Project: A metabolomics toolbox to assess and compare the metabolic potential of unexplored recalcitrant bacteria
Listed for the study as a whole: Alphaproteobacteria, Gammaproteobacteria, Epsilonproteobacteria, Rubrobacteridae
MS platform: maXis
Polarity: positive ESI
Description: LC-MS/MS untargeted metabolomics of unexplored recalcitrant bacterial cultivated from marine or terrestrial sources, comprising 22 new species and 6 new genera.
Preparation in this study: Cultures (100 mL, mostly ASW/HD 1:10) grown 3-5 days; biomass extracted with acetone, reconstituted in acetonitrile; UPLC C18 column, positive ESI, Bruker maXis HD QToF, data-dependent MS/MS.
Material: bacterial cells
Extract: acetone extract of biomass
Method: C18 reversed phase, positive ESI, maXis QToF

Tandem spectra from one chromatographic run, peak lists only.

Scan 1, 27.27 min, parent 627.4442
m/z 626.4390 (I=5);
m/z 626.9398 (I=6);
m/z 627.4470 (I=1000)

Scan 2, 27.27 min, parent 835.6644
m/z 802.5453 (I=160);
m/z 803.0465 (I=151);
m/z 803.5487 (I=74);
m/z 804.0502 (I=24);
m/z 804.5517 (I=7);
m/z 833.5623 (I=14);
m/z 835.6670 (I=1000)

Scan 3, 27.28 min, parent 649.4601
m/z 309.2827 (I=5);
m/z 614.4398 (I=6);
m/z 614.9395 (I=6);
m/z 649.4597 (I=1000)

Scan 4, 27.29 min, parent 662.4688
m/z 627.4465 (I=24);
m/z 627.9493 (I=18);
m/z 628.4485 (I=9);
m/z 662.4675 (I=1000)

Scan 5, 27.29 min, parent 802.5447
m/z 309.2803 (I=11);
m/z 800.0762 (I=7);
m/z 800.5686 (I=6);
m/z 802.5445 (I=1000)

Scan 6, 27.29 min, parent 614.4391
m/z 311.2969 (I=8);
m/z 373.2843 (I=8);
m/z 611.9106 (I=30);
m/z 612.4138 (I=17);
m/z 612.6453 (I=6);
m/z 614.4391 (I=1000)

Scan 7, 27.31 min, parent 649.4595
m/z 648.4514 (I=9);
m/z 648.9526 (I=5);
m/z 649.4593 (I=1000);
m/z 649.8052 (I=6);
m/z 649.8280 (I=6)

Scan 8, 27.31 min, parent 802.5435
m/z 309.2811 (I=12);
m/z 649.4575 (I=6);
m/z 800.0709 (I=6);
m/z 800.5715 (I=5);
m/z 802.5450 (I=1000)

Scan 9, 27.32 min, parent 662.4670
m/z 627.4483 (I=14);
m/z 627.9476 (I=10);
m/z 662.4677 (I=1000)

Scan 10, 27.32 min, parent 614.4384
m/z 373.2836 (I=14);
m/z 611.9097 (I=38);
m/z 612.4101 (I=22);
m/z 612.9129 (I=8);
m/z 614.4377 (I=1000)

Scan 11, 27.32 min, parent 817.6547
m/z 226.9532 (I=22);
m/z 309.2798 (I=16);
m/z 627.4461 (I=10);
m/z 649.4618 (I=96);
m/z 649.9614 (I=70);
m/z 650.4637 (I=29);
m/z 662.4661 (I=33);
m/z 662.9688 (I=22);
m/z 781.0316 (I=30);
m/z 781.5342 (I=33);
m/z 782.0355 (I=11);
m/z 815.0750 (I=18);
m/z 815.5732 (I=14);
m/z 816.0650 (I=12);
m/z 817.6553 (I=1000)

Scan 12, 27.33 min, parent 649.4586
m/z 648.4497 (I=6);
m/z 649.4594 (I=1000);
m/z 649.8089 (I=11)

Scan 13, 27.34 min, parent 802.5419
m/z 309.2803 (I=13);
m/z 649.4590 (I=8);
m/z 802.5443 (I=1000)

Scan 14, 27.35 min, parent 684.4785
m/z 649.4598 (I=583);
m/z 649.9614 (I=475);
m/z 650.4631 (I=213);
m/z 650.9639 (I=69);
m/z 651.4651 (I=18);
m/z 684.4810 (I=1000)

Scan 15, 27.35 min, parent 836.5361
m/z 90.9770 (I=22);
m/z 226.9527 (I=27);
m/z 362.9281 (I=26);
m/z 430.9160 (I=31);
m/z 802.5446 (I=1000);
m/z 803.0463 (I=897);
m/z 803.5482 (I=478);
m/z 804.0499 (I=174);
m/z 804.5510 (I=50)

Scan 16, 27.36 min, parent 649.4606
m/z 648.4520 (I=5);
m/z 649.4599 (I=1000);
m/z 649.8130 (I=13)

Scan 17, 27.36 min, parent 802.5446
m/z 90.9773 (I=22);
m/z 158.9648 (I=14);
m/z 226.9530 (I=35);
m/z 271.1534 (I=5);
m/z 309.2805 (I=9);
m/z 362.9286 (I=9);
m/z 430.9166 (I=10);
m/z 802.5443 (I=1000)

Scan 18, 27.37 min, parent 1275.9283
m/z 90.9773 (I=6);
m/z 226.9526 (I=24);
m/z 991.6575 (I=30);
m/z 992.6602 (I=16);
m/z 993.6719 (I=33);
m/z 994.6778 (I=18);
m/z 995.6799 (I=6);
m/z 1275.9292 (I=1000)

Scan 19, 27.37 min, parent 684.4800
m/z 226.9520 (I=22);
m/z 649.4595 (I=1000);
m/z 649.9616 (I=810);
m/z 650.4630 (I=355);
m/z 650.9644 (I=112);
m/z 651.4673 (I=25);
m/z 684.4806 (I=856)

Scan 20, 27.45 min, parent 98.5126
m/z 55.9346 (I=192);
m/z 57.9351 (I=108);
m/z 59.9301 (I=48);
m/z 68.9936 (I=81);
m/z 72.9375 (I=507);
m/z 77.0017 (I=39);
m/z 77.9991 (I=729);
m/z 78.9995 (I=122);
m/z 79.9970 (I=39);
m/z 81.9378 (I=309);
m/z 82.9969 (I=383);
m/z 83.9977 (I=35);
m/z 87.0044 (I=1000);
m/z 88.0047 (I=247);
m/z 89.0028 (I=39);
m/z 93.0025 (I=35);
m/z 96.0104 (I=175);
m/z 97.0002 (I=54);
m/z 97.0101 (I=130)

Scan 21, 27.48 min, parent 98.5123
m/z 55.9344 (I=77);
m/z 57.9349 (I=52);
m/z 68.9936 (I=115);
m/z 70.9415 (I=28);
m/z 72.9372 (I=482);
m/z 77.9989 (I=600);
m/z 78.9989 (I=85);
m/z 81.9375 (I=283);
m/z 82.9966 (I=288);
m/z 83.9970 (I=29);
m/z 86.0066 (I=34);
m/z 87.0041 (I=1000);
m/z 88.0042 (I=122);
m/z 89.0019 (I=31);
m/z 96.0097 (I=99);
m/z 96.9996 (I=68);
m/z 97.0100 (I=67)

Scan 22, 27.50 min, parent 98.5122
m/z 55.9345 (I=76);
m/z 57.9347 (I=23);
m/z 68.9936 (I=78);
m/z 72.9372 (I=316);
m/z 77.0012 (I=22);
m/z 77.9988 (I=643);
m/z 78.9991 (I=39);
m/z 79.9967 (I=27);
m/z 81.9375 (I=190);
m/z 82.9965 (I=362);
m/z 83.9969 (I=23);
m/z 86.0060 (I=61);
m/z 87.0040 (I=1000);
m/z 88.0044 (I=123);
m/z 89.0023 (I=38);
m/z 90.9482 (I=22);
m/z 96.0095 (I=148);
m/z 97.0003 (I=70);
m/z 97.0096 (I=65)

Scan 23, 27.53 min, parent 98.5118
m/z 55.9345 (I=50);
m/z 68.9937 (I=80);
m/z 72.9371 (I=243);
m/z 77.9987 (I=594);
m/z 78.9987 (I=65);
m/z 81.9376 (I=174);
m/z 82.9964 (I=338);
m/z 86.0066 (I=58);
m/z 87.0041 (I=1000);
m/z 88.0045 (I=85);
m/z 90.9481 (I=27);
m/z 96.0093 (I=128);
m/z 96.9998 (I=57);
m/z 97.0098 (I=32)

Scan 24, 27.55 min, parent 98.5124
m/z 55.9344 (I=57);
m/z 68.9934 (I=111);
m/z 72.9370 (I=309);
m/z 77.9986 (I=638);
m/z 78.9988 (I=80);
m/z 81.9373 (I=160);
m/z 81.9993 (I=21);
m/z 82.9965 (I=373);
m/z 86.0063 (I=50);
m/z 87.0039 (I=1000);
m/z 88.0041 (I=87);
m/z 89.0019 (I=25);
m/z 90.9475 (I=21);
m/z 96.0093 (I=141);
m/z 96.9997 (I=77);
m/z 97.0098 (I=39)

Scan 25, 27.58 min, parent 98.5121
m/z 55.9344 (I=68);
m/z 68.9934 (I=116);
m/z 70.9418 (I=26);
m/z 72.9372 (I=281);
m/z 77.0008 (I=29);
m/z 77.9987 (I=693);
m/z 78.9991 (I=44);
m/z 81.9374 (I=186);
m/z 81.9986 (I=29);
m/z 82.9965 (I=330);
m/z 86.0065 (I=39);
m/z 87.0040 (I=1000);
m/z 88.0044 (I=112);
m/z 89.0021 (I=25);
m/z 90.9478 (I=21);
m/z 96.0093 (I=138);
m/z 96.9999 (I=80);
m/z 97.0094 (I=49)

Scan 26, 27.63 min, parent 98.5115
m/z 55.9342 (I=116);
m/z 68.9936 (I=122);
m/z 72.9370 (I=414);
m/z 77.9987 (I=503);
m/z 81.9374 (I=241);
m/z 82.9967 (I=282);
m/z 87.0041 (I=1000);
m/z 88.0047 (I=77);
m/z 96.0096 (I=174);
m/z 97.0001 (I=59)

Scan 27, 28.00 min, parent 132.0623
m/z 57.0336 (I=58);
m/z 68.0493 (I=56);
m/z 69.0335 (I=43);
m/z 72.9370 (I=147);
m/z 80.9926 (I=41);
m/z 84.0443 (I=140);
m/z 86.0596 (I=58);
m/z 87.0445 (I=48);
m/z 88.0138 (I=97);
m/z 90.9771 (I=59);
m/z 113.9645 (I=55);
m/z 114.0546 (I=62);
m/z 132.0660 (I=1000)

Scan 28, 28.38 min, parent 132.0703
m/z 57.0335 (I=383);
m/z 68.0495 (I=445);
m/z 72.9373 (I=648);
m/z 84.0445 (I=1000);
m/z 88.0135 (I=340);
m/z 113.9636 (I=425)

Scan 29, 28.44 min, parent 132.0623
m/z 69.0335 (I=52);
m/z 72.9367 (I=102);
m/z 78.9978 (I=46);
m/z 84.0446 (I=163);
m/z 86.0596 (I=70);
m/z 87.0445 (I=55);
m/z 88.0136 (I=63);
m/z 104.0092 (I=50);
m/z 113.9633 (I=46);
m/z 114.0557 (I=61);
m/z 132.0658 (I=1000)

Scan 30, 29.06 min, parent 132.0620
m/z 57.0334 (I=1000);
m/z 69.0335 (I=488);
m/z 84.0447 (I=975);
m/z 86.0604 (I=607);
m/z 87.0447 (I=515);
m/z 114.0553 (I=743)
